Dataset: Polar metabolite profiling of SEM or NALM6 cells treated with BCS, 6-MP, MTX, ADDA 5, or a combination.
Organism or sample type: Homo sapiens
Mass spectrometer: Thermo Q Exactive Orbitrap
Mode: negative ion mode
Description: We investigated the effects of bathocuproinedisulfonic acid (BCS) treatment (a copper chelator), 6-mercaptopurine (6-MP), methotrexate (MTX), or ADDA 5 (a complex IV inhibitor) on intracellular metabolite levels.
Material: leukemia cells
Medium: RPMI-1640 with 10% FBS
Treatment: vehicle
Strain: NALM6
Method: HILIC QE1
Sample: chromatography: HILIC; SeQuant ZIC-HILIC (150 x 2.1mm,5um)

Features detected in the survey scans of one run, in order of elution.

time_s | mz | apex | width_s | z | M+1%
478 | 277.057 | 8.3e5 | 6 | - | -
478 | 136.040 | 8.3e5 | 6 | - | -
478 | 142.015 | 8.1e5 | 6 | - | -
478 | 138.986 | 8.1e5 | 6 | - | -
478 | 152.989 | 8.0e5 | 6 | - | -
478 | 166.999 | 7.9e5 | 6 | - | -
478 | 179.020 | 7.8e5 | 5 | - | -
478 | 383.065 | 7.7e5 | 4 | - | -
478 | 226.013 | 7.6e5 | 3 | - | -
478 | 217.030 | 7.6e5 | 5 | - | -
478 | 110.025 | 7.5e5 | 6 | - | -
478 | 247.046 | 7.0e5 | 8 | - | -
478 | 698.080 | 7.0e5 | 11 | 1 | 23
478 | 151.051 | 6.9e5 | 6 | - | -
478 | 170.010 | 6.9e5 | 6 | - | -
478 | 85.004 | 6.8e5 | 6 | - | -
478 | 109.041 | 6.7e5 | 6 | - | -
478 | 214.997 | 6.6e5 | 5 | - | -
478 | 110.991 | 6.5e5 | 6 | - | -
478 | 229.977 | 6.5e5 | 5 | - | -
478 | 255.233 | 6.5e5 | 6 | 1 | 21
478 | 130.051 | 6.2e5 | 6 | - | -
478 | 320.965 | 6.0e5 | 6 | - | -
478 | 166.015 | 5.9e5 | 6 | - | -
478 | 184.992 | 5.9e5 | 5 | - | -
478 | 292.068 | 5.8e5 | 6 | - | -
478 | 83.025 | 5.8e5 | 6 | - | -
478 | 181.992 | 5.8e5 | 5 | - | -
478 | 235.046 | 5.8e5 | 5 | - | -
478 | 100.041 | 5.7e5 | 5 | - | -
478 | 266.089 | 5.6e5 | 6 | - | -
478 | 141.019 | 5.6e5 | 6 | - | -
478 | 167.005 | 5.5e5 | 5 | - | -
478 | 72.993 | 5.4e5 | 10 | - | -
478 | 179.056 | 5.4e5 | 6 | - | -
478 | 351.495 | 5.4e5 | 5 | - | -
478 | 98.025 | 5.4e5 | 6 | - | -
478 | 263.041 | 5.3e5 | 5 | - | -
478 | 233.067 | 5.2e5 | 5 | - | -
478 | 505.003 | 5.0e5 | 8 | 1 | 11
478 | 249.062 | 5.0e5 | 6 | - | -
480 | 563.949 | 2.2e6 | 6 | 1 | 23
480 | 306.986 | 4.2e6 | 6 | - | -
480 | 349.059 | 8.9e5 | 5 | - | -
485 | 175.033 | 2.9e6 | 5 | - | -
485 | 113.025 | 1.6e6 | 5 | - | -
485 | 126.003 | 1.1e6 | 5 | - | -
485 | 175.087 | 7.4e5 | 5 | - | -
491 | 358.047 | 5.3e6 | 3 | - | -
491 | 265.057 | 1.3e6 | 8 | - | -
491 | 266.089 | 1.2e6 | 4 | - | -
491 | 151.004 | 1.1e6 | 10 | - | -
491 | 259.985 | 1.0e6 | 4 | - | -
491 | 337.042 | 1.0e6 | 6 | - | -
491 | 389.034 | 8.7e5 | 4 | - | -
491 | 343.042 | 8.6e5 | 4 | - | -
491 | 261.062 | 8.3e5 | 4 | - | -
491 | 226.996 | 8.0e5 | 4 | - | -
491 | 308.981 | 7.7e5 | 4 | 1 | 3
491 | 339.058 | 7.2e5 | 4 | - | -
491 | 263.041 | 6.9e5 | 4 | - | -
491 | 276.988 | 6.5e5 | 5 | - | -
491 | 382.965 | 6.4e5 | 4 | - | -
491 | 376.042 | 6.0e5 | 13 | - | -
491 | 456.025 | 5.7e5 | 6 | 1 | 8
491 | 260.993 | 5.6e5 | 4 | - | -
491 | 271.005 | 5.6e5 | 4 | - | -
491 | 354.996 | 5.2e5 | 5 | - | -
491 | 275.041 | 5.0e5 | 5 | - | -
494 | 306.986 | 8.1e6 | 10 | - | -
494 | 358.047 | 7.0e6 | 3 | - | -
494 | 257.982 | 4.9e6 | 11 | - | -
494 | 353.993 | 4.3e6 | 7 | - | -
494 | 374.042 | 3.8e6 | 8 | - | -
494 | 385.063 | 3.2e6 | 6 | - | -
494 | 253.002 | 3.0e6 | 6 | - | -
494 | 211.002 | 2.5e6 | 13 | - | -
494 | 234.992 | 2.2e6 | 4 | - | -
494 | 375.003 | 1.9e6 | 10 | - | -
494 | 570.998 | 1.8e6 | 4 | 1 | 6
494 | 229.977 | 1.6e6 | 6 | - | -
494 | 91.727 | 1.5e6 | 6 | - | -
494 | 335.017 | 1.5e6 | 4 | - | -
494 | 322.022 | 1.4e6 | 10 | - | -
494 | 210.983 | 1.3e6 | 8 | - | -
494 | 320.062 | 1.2e6 | 5 | - | -
494 | 379.052 | 1.1e6 | 8 | - | -
494 | 363.038 | 9.7e5 | 6 | - | -
494 | 369.056 | 9.4e5 | 6 | - | -
494 | 503.079 | 6.1e5 | 5 | - | -
496 | 135.030 | 9.6e6 | 14 | - | -
496 | 128.035 | 9.0e6 | 13 | - | -
496 | 213.982 | 8.3e6 | 11 | - | -
496 | 173.009 | 6.7e6 | 11 | - | -
496 | 111.009 | 5.6e6 | 10 | - | -
496 | 165.041 | 5.5e6 | 13 | - | -
496 | 138.020 | 3.5e6 | 11 | - | -
496 | 208.986 | 3.0e6 | 13 | - | -
496 | 163.025 | 1.5e6 | 8 | - | -
496 | 103.004 | 1.4e6 | 6 | - | -
